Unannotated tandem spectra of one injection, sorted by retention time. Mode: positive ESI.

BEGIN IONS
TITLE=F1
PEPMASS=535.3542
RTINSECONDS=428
120.957 337
184.121 445
233.113 525
283.270 371
463.292 371
475.316 999
476.319 537
533.295 337
533.341 702
533.410 542
END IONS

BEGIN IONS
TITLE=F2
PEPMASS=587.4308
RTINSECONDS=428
96.106 369
167.107 359
261.142 364
315.153 384
529.342 338
584.387 999
584.882 307
585.380 379
585.421 507
585.455 307
END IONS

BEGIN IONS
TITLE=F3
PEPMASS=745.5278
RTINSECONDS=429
96.028 433
147.109 475
249.145 475
317.177 531
367.280 531
463.247 482
501.284 440
503.307 426
630.432 433
743.486 999
END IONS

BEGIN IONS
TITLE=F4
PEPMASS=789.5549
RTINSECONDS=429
299.209 556
314.288 521
491.289 478
785.537 535
786.049 907
786.509 816
786.557 542
787.049 682
787.488 858
787.561 999
END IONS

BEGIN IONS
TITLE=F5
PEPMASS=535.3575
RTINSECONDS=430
111.082 307
215.142 293
249.123 336
273.150 331
400.257 293
475.310 293
476.332 371
495.295 268
533.279 263
533.340 999
END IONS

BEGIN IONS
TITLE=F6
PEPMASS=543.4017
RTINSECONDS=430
128.059 346
213.108 384
233.119 615
267.205 384
293.222 410
313.264 845
356.311 365
540.350 615
540.863 999
541.351 416
END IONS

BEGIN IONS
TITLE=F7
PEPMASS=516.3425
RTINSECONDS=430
109.104 336
175.112 592
202.122 999
220.135 269
221.121 243
230.116 240
248.127 464
404.203 550
456.308 676
457.307 298
END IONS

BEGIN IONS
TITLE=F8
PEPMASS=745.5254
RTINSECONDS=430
235.135 486
337.121 479
367.280 479
417.230 783
423.337 500
487.361 513
543.281 621
741.524 466
743.460 493
743.520 999
END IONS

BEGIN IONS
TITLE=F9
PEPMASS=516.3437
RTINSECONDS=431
105.071 460
147.115 325
239.236 358
240.234 335
248.129 841
257.248 999
258.251 344
266.146 427
344.188 386
457.302 409
END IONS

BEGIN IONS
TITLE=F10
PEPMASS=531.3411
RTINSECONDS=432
219.061 999
275.089 464
301.206 336
321.235 480
331.188 256
415.242 384
474.340 244
529.342 312
529.374 320
531.335 491
END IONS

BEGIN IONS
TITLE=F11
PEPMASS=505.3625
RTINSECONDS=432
137.096 662
196.104 640
197.077 999
207.098 640
237.112 651
282.196 629
313.277 887
394.659 618
503.349 898
503.402 741
END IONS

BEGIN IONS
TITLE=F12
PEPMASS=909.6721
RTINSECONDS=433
246.153 561
333.189 497
345.209 432
509.359 409
521.349 497
566.387 392
905.540 444
906.528 392
906.586 613
907.561 999
END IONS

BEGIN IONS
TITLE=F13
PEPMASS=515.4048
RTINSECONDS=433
97.064 411
125.101 516
161.138 443
163.126 443
167.143 411
189.174 419
348.258 443
361.275 500
445.317 395
513.347 999
END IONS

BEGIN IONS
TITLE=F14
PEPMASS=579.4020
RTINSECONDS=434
196.129 162
227.132 190
267.119 999
308.170 177
365.257 174
393.306 168
407.236 174
449.232 165
576.364 205
577.401 517
END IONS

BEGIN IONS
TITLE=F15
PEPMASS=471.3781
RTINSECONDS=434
153.093 650
159.114 999
291.030 662
301.228 637
310.100 675
378.264 675
401.296 612
412.334 612
449.376 775
469.324 787
END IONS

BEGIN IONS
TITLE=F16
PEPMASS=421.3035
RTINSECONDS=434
56.955 711
87.947 880
105.073 999
129.067 982
142.085 813
147.117 711
159.130 965
171.144 813
175.153 897
189.024 762
END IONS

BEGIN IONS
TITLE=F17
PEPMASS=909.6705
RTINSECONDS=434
179.111 387
230.157 406
381.256 406
413.416 350
490.263 350
507.359 618
523.357 350
545.334 406
715.439 437
907.563 999
END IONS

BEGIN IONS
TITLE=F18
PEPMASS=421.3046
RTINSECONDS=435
69.957 999
105.071 899
107.084 816
110.062 916
132.080 766
156.943 899
190.165 766
207.121 766
213.244 899
287.213 999
END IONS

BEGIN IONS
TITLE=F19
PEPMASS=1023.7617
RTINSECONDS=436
209.078 35
211.094 105
313.269 84
521.345 116
522.346 30
523.360 999
524.361 279
525.366 47
END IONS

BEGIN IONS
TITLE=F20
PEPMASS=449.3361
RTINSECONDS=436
107.064 890
133.092 963
162.132 890
185.137 908
187.154 945
201.165 999
277.118 890
293.212 999
369.811 890
447.415 981
END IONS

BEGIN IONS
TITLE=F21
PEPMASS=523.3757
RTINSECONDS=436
125.095 85
209.079 294
211.094 421
217.162 61
257.247 83
265.103 80
267.118 169
313.273 371
314.273 91
521.345 999
END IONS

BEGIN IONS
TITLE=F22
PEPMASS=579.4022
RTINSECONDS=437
175.111 398
211.115 268
211.138 264
224.982 259
267.118 370
323.140 342
323.188 337
333.193 259
576.389 421
577.399 999
END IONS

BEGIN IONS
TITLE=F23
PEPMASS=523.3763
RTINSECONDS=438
209.078 111
209.107 33
211.094 265
212.098 53
245.139 58
267.122 103
268.122 33
313.274 121
314.275 98
521.344 999
END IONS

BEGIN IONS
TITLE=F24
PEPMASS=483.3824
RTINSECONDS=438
93.066 187
95.086 274
109.102 171
135.078 235
165.169 193
171.102 999
172.104 178
227.129 494
239.234 380
481.350 270
END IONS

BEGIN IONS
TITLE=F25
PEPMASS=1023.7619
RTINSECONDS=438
521.345 143
522.347 52
523.361 999
524.364 310
525.366 50
END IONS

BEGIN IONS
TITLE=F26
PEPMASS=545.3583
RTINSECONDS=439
207.128 194
211.096 185
215.063 385
233.075 999
234.079 228
289.101 697
301.212 277
313.271 277
371.242 197
543.424 376
END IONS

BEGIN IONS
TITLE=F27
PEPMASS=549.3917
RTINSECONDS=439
107.089 235
173.124 243
211.095 541
212.092 358
267.123 231
339.285 445
462.060 231
546.347 370
547.357 999
547.445 290
END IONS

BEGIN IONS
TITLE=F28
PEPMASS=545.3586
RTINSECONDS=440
211.096 429
223.128 261
231.024 270
233.074 999
234.071 377
247.249 240
251.129 231
261.154 227
289.100 266
543.381 815
END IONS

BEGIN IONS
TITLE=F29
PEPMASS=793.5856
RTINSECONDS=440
184.069 461
195.136 389
229.090 395
321.150 401
499.261 425
707.502 425
789.530 395
790.531 413
791.478 730
791.518 999
END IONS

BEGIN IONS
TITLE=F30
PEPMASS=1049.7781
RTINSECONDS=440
521.347 209
523.361 999
524.359 286
545.343 233
547.358 217
549.372 776
550.374 225
551.393 405
577.364 270
1045.738 249
END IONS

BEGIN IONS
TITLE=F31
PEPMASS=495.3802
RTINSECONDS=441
97.070 572
166.103 583
171.121 718
177.024 738
189.138 572
212.096 551
239.130 978
293.205 999
439.313 635
493.344 780
END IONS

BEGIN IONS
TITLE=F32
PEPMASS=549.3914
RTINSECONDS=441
223.039 392
235.101 495
265.102 408
281.175 415
339.179 640
339.288 440
391.280 408
449.350 504
546.362 783
547.368 999
END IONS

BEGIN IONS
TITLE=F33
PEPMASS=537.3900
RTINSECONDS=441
135.077 209
146.100 209
156.137 201
161.103 201
223.091 341
460.697 277
505.777 205
519.375 221
525.186 245
535.360 999
END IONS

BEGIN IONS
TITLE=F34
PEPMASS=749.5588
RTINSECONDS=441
105.071 694
253.118 656
279.212 694
289.746 637
505.357 732
691.476 713
745.533 942
746.517 999
747.474 989
747.555 885
END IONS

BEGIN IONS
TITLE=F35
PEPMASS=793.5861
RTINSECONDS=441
165.094 326
184.074 461
277.151 246
427.341 254
449.326 453
450.333 529
626.761 258
733.476 352
790.451 267
791.521 999
END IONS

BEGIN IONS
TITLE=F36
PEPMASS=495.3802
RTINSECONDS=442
107.084 340
151.062 347
155.062 361
268.014 361
313.268 527
319.261 395
321.307 388
379.247 333
492.336 375
493.357 999
END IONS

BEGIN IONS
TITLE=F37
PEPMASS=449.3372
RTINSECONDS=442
73.879 969
142.076 731
145.107 716
149.125 761
171.118 821
199.157 895
247.997 821
430.267 806
434.373 999
447.354 731
END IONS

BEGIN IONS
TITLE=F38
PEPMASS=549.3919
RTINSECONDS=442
93.068 140
188.242 148
209.078 235
211.094 216
219.148 161
249.106 177
381.289 158
529.425 142
546.422 198
547.362 999
END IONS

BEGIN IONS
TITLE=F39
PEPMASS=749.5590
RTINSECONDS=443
217.080 596
265.141 474
419.236 467
420.257 568
447.283 640
465.340 496
509.316 453
643.464 460
747.483 999
747.518 942
END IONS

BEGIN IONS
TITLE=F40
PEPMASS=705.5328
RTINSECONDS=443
265.100 615
291.196 538
307.153 837
449.321 990
515.383 675
547.358 589
686.462 683
702.006 581
703.471 999
703.529 555
END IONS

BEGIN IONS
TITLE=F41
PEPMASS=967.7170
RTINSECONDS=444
133.104 165
165.086 194
189.167 147
395.333 200
449.324 999
450.325 461
920.600 155
963.641 194
965.610 267
965.672 222
END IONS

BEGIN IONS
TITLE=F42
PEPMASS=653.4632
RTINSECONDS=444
157.085 199
184.923 209
195.131 203
199.125 189
211.093 803
378.268 203
633.471 302
650.459 261
651.435 494
653.458 999
END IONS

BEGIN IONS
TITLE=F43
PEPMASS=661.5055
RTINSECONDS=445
195.100 203
227.123 199
233.081 210
313.267 255
327.259 196
347.225 196
555.517 192
617.471 245
658.433 370
659.449 999
END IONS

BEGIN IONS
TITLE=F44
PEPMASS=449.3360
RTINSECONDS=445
129.065 795
151.072 999
175.066 836
243.130 877
295.153 897
306.030 795
336.267 897
379.669 816
409.311 836
447.305 816
END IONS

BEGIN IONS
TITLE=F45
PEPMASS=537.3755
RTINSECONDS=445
113.066 122
137.058 138
182.095 150
211.008 133
225.111 385
237.743 130
281.131 247
478.329 143
535.365 247
537.375 999
END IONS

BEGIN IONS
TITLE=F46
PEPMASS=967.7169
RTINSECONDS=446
275.162 660
415.230 877
440.241 651
449.330 704
450.315 738
475.345 626
537.380 895
963.592 999
964.621 816
965.605 790
END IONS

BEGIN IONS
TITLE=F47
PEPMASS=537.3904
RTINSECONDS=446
102.968 474
195.100 423
196.132 449
259.159 474
281.140 864
313.269 542
473.348 440
519.369 517
535.355 999
535.399 474
END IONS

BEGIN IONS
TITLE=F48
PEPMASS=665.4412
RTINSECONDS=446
149.101 199
171.100 222
209.072 222
266.185 189
477.317 330
601.316 189
619.413 222
661.476 611
662.479 999
663.452 917
END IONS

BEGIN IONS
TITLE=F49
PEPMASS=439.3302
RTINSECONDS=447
105.071 999
111.047 489
117.020 478
121.099 521
131.086 478
133.098 574
155.102 510
257.226 531
436.286 701
437.230 659
END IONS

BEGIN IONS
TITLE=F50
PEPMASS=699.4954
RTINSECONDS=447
226.953 439
359.181 362
401.229 999
542.449 540
631.441 350
681.446 291
695.459 413
696.471 531
697.466 940
697.971 506
END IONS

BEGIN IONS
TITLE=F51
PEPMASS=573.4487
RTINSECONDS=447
121.101 895
149.943 969
254.176 895
275.161 999
318.210 805
331.154 850
403.294 820
507.362 999
571.272 835
571.402 835
END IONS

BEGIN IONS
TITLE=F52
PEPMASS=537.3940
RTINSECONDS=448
83.972 627
121.099 606
205.120 585
209.075 999
211.095 765
211.124 627
281.145 680
526.737 638
534.387 701
535.387 882
END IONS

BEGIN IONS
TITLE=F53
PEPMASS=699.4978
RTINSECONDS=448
119.092 201
125.095 254
171.101 336
227.131 219
381.228 260
401.225 999
498.398 196
513.373 251
696.471 237
697.471 759
END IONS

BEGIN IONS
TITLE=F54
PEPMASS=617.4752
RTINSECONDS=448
269.195 328
317.168 999
318.175 323
319.200 390
343.191 338
358.175 307
363.171 307
427.360 307
451.220 447
615.419 676
END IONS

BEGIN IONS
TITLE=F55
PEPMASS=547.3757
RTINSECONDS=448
178.103 809
184.121 840
223.129 951
227.129 777
319.240 951
321.778 793
335.261 809
351.291 825
529.414 888
545.389 999
END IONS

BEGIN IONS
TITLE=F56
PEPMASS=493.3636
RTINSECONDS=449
105.077 168
181.079 411
215.133 154
216.135 204
221.116 154
268.262 154
453.333 999
454.334 280
491.334 216
491.365 257
END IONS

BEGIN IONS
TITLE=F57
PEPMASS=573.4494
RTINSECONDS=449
149.096 715
187.071 602
189.089 590
249.115 852
275.168 613
319.136 590
505.344 613
507.388 602
553.863 613
571.404 999
END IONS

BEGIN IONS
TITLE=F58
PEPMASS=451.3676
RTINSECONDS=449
105.071 680
107.101 551
158.046 646
159.120 508
173.130 999
187.141 577
201.157 508
316.768 525
391.334 801
449.313 663
END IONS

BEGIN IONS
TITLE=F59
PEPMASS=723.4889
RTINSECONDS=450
125.097 351
161.100 324
184.072 324
211.090 347
227.125 277
241.106 468
505.340 304
607.412 281
719.528 379
721.497 999
END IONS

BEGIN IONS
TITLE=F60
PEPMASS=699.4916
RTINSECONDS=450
183.102 306
245.131 324
313.271 299
399.246 253
401.231 696
427.232 500
439.228 306
445.245 281
696.467 383
697.465 999
END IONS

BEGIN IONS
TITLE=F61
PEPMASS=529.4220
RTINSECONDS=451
107.039 701
116.047 778
142.937 817
165.057 792
215.177 687
253.142 999
271.146 882
284.010 726
425.324 701
527.391 869
END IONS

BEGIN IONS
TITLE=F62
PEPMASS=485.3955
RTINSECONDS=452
103.057 803
105.069 836
106.079 999
146.103 868
162.097 819
211.853 737
379.088 852
447.369 754
483.316 836
483.353 737
END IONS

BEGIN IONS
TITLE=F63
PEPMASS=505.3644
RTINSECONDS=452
125.061 358
143.867 327
181.095 358
193.084 321
246.222 321
249.110 999
313.274 321
402.292 395
424.861 321
489.361 314
END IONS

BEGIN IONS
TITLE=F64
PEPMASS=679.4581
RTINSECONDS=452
157.084 408
211.095 307
213.110 325
227.125 333
423.200 999
424.199 403
491.332 821
505.349 903
677.436 493
677.454 426
END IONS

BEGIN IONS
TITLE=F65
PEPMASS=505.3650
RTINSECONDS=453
91.057 244
151.109 253
184.891 249
195.142 249
220.114 272
223.132 399
249.111 999
267.143 333
429.938 263
503.423 272
END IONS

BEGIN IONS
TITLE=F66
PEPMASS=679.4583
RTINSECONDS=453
197.078 549
211.093 268
369.217 271
423.198 518
424.206 319
491.332 769
492.334 378
505.353 577
676.438 282
677.448 999
END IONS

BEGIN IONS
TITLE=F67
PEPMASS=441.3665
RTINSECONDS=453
119.049 817
127.078 872
173.087 799
195.122 908
223.141 908
225.771 799
226.958 945
326.206 799
348.323 945
438.249 999
END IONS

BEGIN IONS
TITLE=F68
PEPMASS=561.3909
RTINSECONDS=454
192.120 182
193.141 180
233.114 267
249.110 999
250.114 292
261.159 174
305.134 295
306.138 323
505.350 191
559.399 300
END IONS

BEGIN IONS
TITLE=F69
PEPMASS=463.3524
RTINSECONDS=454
95.097 397
157.102 433
173.122 367
177.161 404
207.098 426
222.110 382
377.267 345
430.280 433
460.323 551
461.302 999
END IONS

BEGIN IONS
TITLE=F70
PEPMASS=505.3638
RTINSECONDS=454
105.069 662
181.047 688
194.991 727
195.096 649
195.145 649
249.107 999
267.166 792
368.833 701
461.355 830
503.351 986
END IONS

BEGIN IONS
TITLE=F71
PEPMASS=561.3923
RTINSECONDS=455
181.122 196
235.136 159
249.111 999
250.115 272
305.137 389
306.135 173
313.279 191
360.376 159
493.341 168
559.390 295
END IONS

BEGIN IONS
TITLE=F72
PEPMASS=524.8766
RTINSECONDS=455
135.116 420
223.101 373
253.145 946
313.275 413
483.337 999
521.378 686
522.381 986
522.865 373
523.110 386
523.371 859
END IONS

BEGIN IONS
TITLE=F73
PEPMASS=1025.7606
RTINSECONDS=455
352.175 323
363.206 323
505.346 999
506.342 497
537.366 421
561.373 701
562.385 315
1021.639 344
1021.696 302
1023.709 310
END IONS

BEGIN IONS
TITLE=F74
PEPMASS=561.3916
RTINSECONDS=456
159.010 323
232.147 341
249.110 999
402.241 346
445.292 346
493.340 410
494.346 451
551.844 416
559.299 341
559.401 352
END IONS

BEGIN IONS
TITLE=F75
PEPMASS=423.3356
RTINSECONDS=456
107.085 838
159.114 720
172.988 808
174.104 808
175.140 750
227.184 720
283.303 852
287.803 779
349.352 999
360.331 779
END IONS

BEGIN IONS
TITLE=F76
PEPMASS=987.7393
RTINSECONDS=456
477.312 56
503.338 65
505.351 999
506.353 331
507.362 136
508.370 74
561.370 84
589.396 97
985.589 74
985.638 94
END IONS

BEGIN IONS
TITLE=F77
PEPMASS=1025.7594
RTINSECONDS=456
249.112 405
333.246 378
505.353 589
531.347 394
533.344 410
547.357 378
561.375 999
1022.642 567
1023.620 356
1023.704 356
END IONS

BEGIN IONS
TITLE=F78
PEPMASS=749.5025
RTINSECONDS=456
227.129 305
267.120 999
387.261 324
493.243 424
505.356 392
506.341 435
561.372 557
562.378 356
745.511 417
747.520 694
END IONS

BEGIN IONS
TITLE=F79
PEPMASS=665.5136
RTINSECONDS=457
249.148 400
283.260 368
313.279 447
353.230 612
407.215 364
409.256 649
465.314 368
547.360 437
662.468 723
663.467 999
END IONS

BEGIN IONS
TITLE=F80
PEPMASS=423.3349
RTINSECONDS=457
96.087 773
122.161 999
132.101 661
145.099 709
155.003 725
160.995 677
161.090 854
171.117 902
195.114 918
381.209 806
END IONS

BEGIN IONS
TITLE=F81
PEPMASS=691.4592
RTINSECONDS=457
209.077 999
211.094 157
227.128 146
353.229 136
433.218 155
435.200 328
503.335 290
504.332 153
505.350 365
689.460 733
END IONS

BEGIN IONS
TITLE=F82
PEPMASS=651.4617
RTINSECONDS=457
147.124 173
201.126 173
211.095 223
218.116 176
227.134 223
395.208 349
585.417 595
586.420 440
648.457 243
649.437 999
END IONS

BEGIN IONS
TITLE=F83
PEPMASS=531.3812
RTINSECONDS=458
163.070 675
188.106 648
208.107 648
273.114 687
279.255 843
427.250 648
460.352 739
464.329 713
517.336 830
529.398 999
END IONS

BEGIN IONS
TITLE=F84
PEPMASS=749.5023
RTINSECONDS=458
251.126 335
267.123 542
388.248 400
493.231 335
505.366 367
531.288 363
562.373 579
685.482 419
747.477 914
747.528 999
END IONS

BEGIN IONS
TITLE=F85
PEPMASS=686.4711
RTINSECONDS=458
149.106 539
233.083 531
361.193 765
435.199 679
507.359 531
604.438 562
683.464 656
683.479 765
684.464 999
684.944 672
END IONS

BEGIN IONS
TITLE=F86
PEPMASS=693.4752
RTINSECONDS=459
125.096 197
209.079 275
211.095 437
227.126 254
437.213 443
483.366 230
505.349 999
506.353 284
690.455 142
691.444 377
END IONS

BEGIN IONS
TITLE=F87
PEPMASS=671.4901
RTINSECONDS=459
125.096 497
171.101 676
227.127 999
397.222 709
398.223 296
415.235 348
419.231 225
483.369 532
653.464 289
669.440 212
END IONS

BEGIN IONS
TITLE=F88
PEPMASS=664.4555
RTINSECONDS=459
207.101 193
227.131 230
249.107 240
413.206 196
547.361 180
660.474 407
661.360 999
661.451 996
662.358 396
662.449 724
END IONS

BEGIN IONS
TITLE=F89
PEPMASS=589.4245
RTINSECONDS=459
121.097 256
151.087 268
177.093 222
261.145 279
333.166 915
334.164 333
346.200 218
449.328 344
586.416 249
587.391 999
END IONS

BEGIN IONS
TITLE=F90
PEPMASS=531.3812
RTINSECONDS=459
97.068 666
135.086 615
205.081 922
241.155 794
276.143 653
277.138 615
357.216 717
472.653 653
528.357 832
529.396 999
END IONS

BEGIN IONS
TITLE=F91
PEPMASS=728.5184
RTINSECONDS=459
225.126 520
301.134 677
318.169 520
385.289 551
469.252 543
483.359 842
724.508 590
725.488 999
726.145 763
726.478 559
END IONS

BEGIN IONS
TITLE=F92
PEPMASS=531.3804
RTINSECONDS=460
100.914 414
107.070 455
184.890 430
233.120 690
251.120 999
263.183 414
377.201 422
434.738 430
473.146 447
493.407 520
END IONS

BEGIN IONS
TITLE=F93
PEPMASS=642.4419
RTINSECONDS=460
313.268 260
317.174 999
318.178 408
523.392 268
577.397 312
584.377 276
639.444 412
639.509 324
640.461 448
640.899 316
END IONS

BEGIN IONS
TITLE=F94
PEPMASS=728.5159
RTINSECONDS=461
315.202 384
401.228 449
403.226 372
712.877 402
724.517 426
725.480 999
725.557 579
725.837 751
726.155 526
726.493 633
END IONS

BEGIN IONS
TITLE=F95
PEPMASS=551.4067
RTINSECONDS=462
207.104 188
211.091 228
252.095 124
267.116 113
311.295 124
341.311 237
415.274 113
548.380 140
548.429 124
549.381 999
END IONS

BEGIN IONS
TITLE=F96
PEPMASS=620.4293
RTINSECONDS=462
317.165 220
347.220 243
363.181 249
363.252 214
367.207 362
519.374 211
601.381 220
617.434 999
617.533 269
618.433 892
END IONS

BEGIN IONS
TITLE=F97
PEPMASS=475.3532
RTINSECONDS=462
93.914 401
149.138 467
153.059 418
161.101 442
170.180 508
219.103 999
220.097 614
221.120 418
305.172 442
473.383 590
END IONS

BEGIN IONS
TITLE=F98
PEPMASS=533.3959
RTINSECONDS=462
56.060 377
125.133 351
168.003 337
224.098 364
277.144 569
277.175 337
353.217 364
513.359 735
530.378 662
531.368 999
END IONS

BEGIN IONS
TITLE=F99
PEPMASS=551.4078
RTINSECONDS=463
156.963 78
209.077 145
211.096 84
265.106 117
267.118 87
341.304 99
456.223 81
548.354 137
548.402 105
549.374 999
END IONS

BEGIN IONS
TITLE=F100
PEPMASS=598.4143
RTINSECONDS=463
109.102 421
197.824 387
237.152 387
267.182 381
329.241 523
409.349 394
427.367 537
449.313 523
579.429 557
595.423 999
END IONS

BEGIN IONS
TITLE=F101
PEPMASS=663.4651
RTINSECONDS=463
125.097 153
209.077 178
211.097 252
407.236 153
409.214 147
606.418 144
619.399 172
660.453 181
661.461 471
663.465 999
END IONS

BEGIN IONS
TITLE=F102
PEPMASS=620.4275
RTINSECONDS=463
319.190 255
363.252 239
393.351 210
397.379 243
449.330 223
450.328 210
550.380 226
616.433 243
617.434 999
618.445 954
END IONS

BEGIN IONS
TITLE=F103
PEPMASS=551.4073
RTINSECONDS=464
151.119 65
211.090 111
215.095 66
245.944 64
267.119 71
278.182 68
318.924 66
341.299 75
548.397 95
549.377 999
END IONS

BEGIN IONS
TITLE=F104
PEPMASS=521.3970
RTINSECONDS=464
139.115 156
143.092 159
184.124 150
209.116 999
217.860 150
267.127 147
314.264 162
451.368 144
519.314 187
519.366 665
END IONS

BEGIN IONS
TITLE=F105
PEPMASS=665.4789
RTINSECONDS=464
211.095 526
314.283 220
351.183 224
407.211 249
409.219 535
410.229 245
477.358 313
505.351 446
662.446 338
663.476 999
END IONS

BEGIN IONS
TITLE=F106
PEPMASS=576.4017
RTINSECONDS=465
153.021 136
233.077 471
289.102 372
317.174 160
321.164 173
413.376 140
507.364 193
508.352 146
573.374 999
574.381 406
END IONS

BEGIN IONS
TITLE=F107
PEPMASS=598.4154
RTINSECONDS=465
159.115 329
176.146 347
189.114 423
209.112 335
247.196 347
376.919 347
417.291 347
485.320 341
595.419 999
596.420 588
END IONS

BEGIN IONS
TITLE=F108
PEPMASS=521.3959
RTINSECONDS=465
131.083 114
209.113 594
210.113 116
265.142 376
269.946 138
281.159 120
313.274 476
474.687 116
517.033 120
519.365 999
END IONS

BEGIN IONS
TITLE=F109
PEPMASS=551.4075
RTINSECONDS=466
97.066 121
193.081 111
205.086 122
211.100 121
267.124 155
273.183 107
298.349 111
336.329 136
545.513 128
549.373 999
END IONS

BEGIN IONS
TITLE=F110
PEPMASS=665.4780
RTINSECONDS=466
211.097 394
405.222 210
407.244 167
409.217 279
477.353 284
505.343 178
507.353 167
645.463 162
662.471 225
663.464 999
END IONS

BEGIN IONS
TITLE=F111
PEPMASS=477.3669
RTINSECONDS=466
125.064 464
153.059 999
193.045 408
194.091 440
219.115 423
227.147 423
305.178 392
365.195 447
418.299 495
475.350 527
END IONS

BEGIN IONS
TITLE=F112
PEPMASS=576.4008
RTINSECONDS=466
233.079 276
291.163 267
317.172 710
321.174 272
383.184 263
507.353 307
508.406 263
573.377 999
574.378 719
574.419 548
END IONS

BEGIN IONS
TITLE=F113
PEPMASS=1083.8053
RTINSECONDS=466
533.394 621
575.389 999
587.387 947
589.413 999
589.420 873
647.429 663
659.470 726
778.998 631
1079.717 673
1081.657 820
END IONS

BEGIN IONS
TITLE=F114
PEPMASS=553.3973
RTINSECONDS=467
120.966 77
145.107 89
268.940 75
271.094 101
322.674 83
415.295 75
483.358 109
550.378 89
551.322 161
551.390 999
END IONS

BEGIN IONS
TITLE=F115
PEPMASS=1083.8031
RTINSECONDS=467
297.193 495
317.175 587
563.386 495
587.385 541
589.402 595
605.409 823
1079.702 488
1081.634 999
1081.719 648
1081.745 946
END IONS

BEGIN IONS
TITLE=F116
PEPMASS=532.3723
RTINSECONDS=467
163.075 534
177.016 573
195.107 544
219.121 573
251.125 999
262.158 583
277.147 573
409.343 623
414.169 702
463.382 534
END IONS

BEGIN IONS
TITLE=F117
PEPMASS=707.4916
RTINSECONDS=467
365.156 175
395.198 215
451.228 187
519.365 230
553.335 192
589.414 155
703.467 225
703.515 335
704.496 232
705.468 999
END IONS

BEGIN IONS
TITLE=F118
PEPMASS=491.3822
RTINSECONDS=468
151.109 79
174.133 90
209.109 132
229.268 85
235.131 999
235.202 79
236.134 195
280.239 87
295.167 79
489.352 145
END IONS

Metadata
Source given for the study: LapTop
Acquired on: maXis
Study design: 47 runs from 96-well plate positions, measured on a maXis instrument.
Data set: LapTop v2
